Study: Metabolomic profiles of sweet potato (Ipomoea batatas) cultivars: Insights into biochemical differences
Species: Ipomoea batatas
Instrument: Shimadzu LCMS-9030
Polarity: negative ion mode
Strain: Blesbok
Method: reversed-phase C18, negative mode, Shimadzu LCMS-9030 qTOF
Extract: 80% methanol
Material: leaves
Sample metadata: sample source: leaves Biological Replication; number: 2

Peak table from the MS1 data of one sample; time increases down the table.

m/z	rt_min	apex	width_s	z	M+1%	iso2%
710.1914	3.53	1.1e3	4	-	-	-
305.9668	3.53	8.6e2	4	-	-	-
713.0862	3.53	8.4e2	4	-	-	-
225.0623	3.53	8.2e2	6	-	-	-
353.4100	3.53	1.7e3	2	-	-	-
979.2401	3.53	9.6e2	4	-	-	-
306.2188	3.53	9.5e2	5	2	52	-
354.3020	3.53	9.1e2	5	-	-	-
760.0958	3.53	1.2e3	4	1	60	-
353.4329	3.53	1.0e3	2	-	-	-
306.2800	3.54	9.7e2	4	-	-	-
354.2318	3.54	8.6e2	5	-	-	-
703.1325	3.54	1.4e3	5	-	-	-
387.1294	3.55	1.9e3	5	-	-	-
354.2085	3.55	1.2e3	5	-	-	-
353.3331	3.55	9.9e2	4	-	-	-
435.0700	3.55	9.3e2	7	-	-	-
351.0726	3.55	1.2e3	7	-	-	-
383.1174	3.55	1.1e3	4	-	-	-
836.1846	3.55	2.2e3	14	-	-	-
505.1576	3.55	1.6e3	4	-	-	-
354.1867	3.55	1.2e3	3	-	-	-
335.0779	3.56	2.3e3	5	-	-	-
733.1427	3.56	1.5e3	4	-	-	-
685.1234	3.56	1.0e3	3	-	-	-
336.1091	3.56	2.7e3	4	-	-	-
743.1819	3.56	1.0e3	5	-	-	-
353.2971	3.57	1.1e3	3	-	-	-
533.2284	3.57	1.8e3	7	-	-	-
269.0817	3.57	1.8e3	5	-	-	-
715.1328	3.57	1.5e3	3	1	36	-
738.1683	3.57	1.1e3	3	-	-	-
353.4820	3.57	1.0e3	3	-	-	-
403.0684	3.57	8.7e2	4	-	-	-
449.2037	3.57	2.2e3	5	1	28	-
297.0981	3.57	9.5e2	4	-	-	-
709.1459	3.57	9.0e2	2	-	-	-
395.0386	3.57	8.7e2	5	-	-	-
785.1548	3.58	1.6e3	6	-	-	-
267.0665	3.58	1.5e3	3	-	-	-
859.1756	3.58	9.8e2	7	-	-	-
230.0826	3.58	8.9e2	6	-	-	-
677.1552	3.58	2.4e3	3	1	40	-
673.1821	3.58	2.3e3	4	1	34	-
393.0388	3.58	1.6e3	5	-	-	-
275.0753	3.59	1.3e3	6	-	-	-
425.0504	3.59	8.6e2	3	-	-	-
404.1504	3.59	2.5e3	6	-	-	-
305.1750	3.59	1.6e3	3	-	-	-
837.3682	3.59	1.2e3	5	-	-	-
297.0981	3.59	9.5e2	4	-	-	-
909.2103	3.59	9.3e2	8	-	-	-
652.1654	3.59	1.9e3	3	-	-	-
359.0775	3.59	1.4e3	5	-	-	-
437.1474	3.59	1.1e3	5	-	-	-
531.2250	3.59	1.0e3	4	-	-	-
531.3548	3.59	8.9e2	2	-	-	-
817.2226	3.59	8.3e2	3	-	-	-
887.2249	3.60	2.4e3	9	1	52	-
892.2030	3.60	1.3e3	6	-	-	-
449.1109	3.60	9.7e2	3	-	-	-
475.1460	3.60	8.7e2	4	-	-	-
585.6316	3.60	8.5e2	7	-	-	-
527.0508	3.60	2.0e3	4	1	38	-
907.1953	3.60	8.7e2	7	-	-	-
547.1105	3.60	2.2e3	6	1	37	-
889.1853	3.60	1.6e3	10	1	56	-
373.0933	3.60	9.6e2	5	-	-	-
315.0847	3.60	8.6e2	3	-	-	-
423.1318	3.61	2.4e3	6	1	23	-
393.1772	3.61	1.5e3	9	-	-	-
853.2190	3.61	1.2e3	5	-	-	-
653.1696	3.61	1.1e3	3	-	-	-
836.3714	3.61	1.0e3	3	-	-	-
443.1557	3.61	8.4e2	11	-	-	-
705.1686	3.61	3.0e3	14	-	-	-
851.2092	3.61	2.9e3	4	1	45	-
345.0988	3.61	1.4e3	5	-	-	-
752.2413	3.61	1.2e3	4	-	-	-
532.2646	3.61	1.1e3	3	3	70	-
509.1307	3.61	1.0e3	6	-	-	-
353.2004	3.61	3.1e3	9	-	-	-
891.1984	3.61	2.6e3	6	-	-	-
531.2726	3.61	2.3e3	11	-	-	-
886.2153	3.61	1.9e3	7	-	-	-
555.1116	3.61	1.8e3	8	-	-	-
437.1201	3.61	9.5e2	2	-	-	-
377.1249	3.61	9.0e2	4	-	-	-
531.4142	3.61	9.0e2	2	-	-	-
275.0600	3.61	8.9e2	7	-	-	-
546.1557	3.61	8.6e2	2	-	-	-
428.1481	3.61	8.5e2	3	-	-	-
637.1796	3.61	8.5e2	3	-	-	-
495.1259	3.61	8.3e2	5	-	-	-
718.1507	3.61	8.3e2	4	-	-	-
435.0970	3.62	2.7e3	4	-	-	-
246.0772	3.62	2.4e3	6	-	-	-
565.1572	3.62	1.5e3	5	-	-	-
295.0832	3.62	1.4e3	4	-	-	-
631.1024	3.62	9.4e2	2	-	-	-
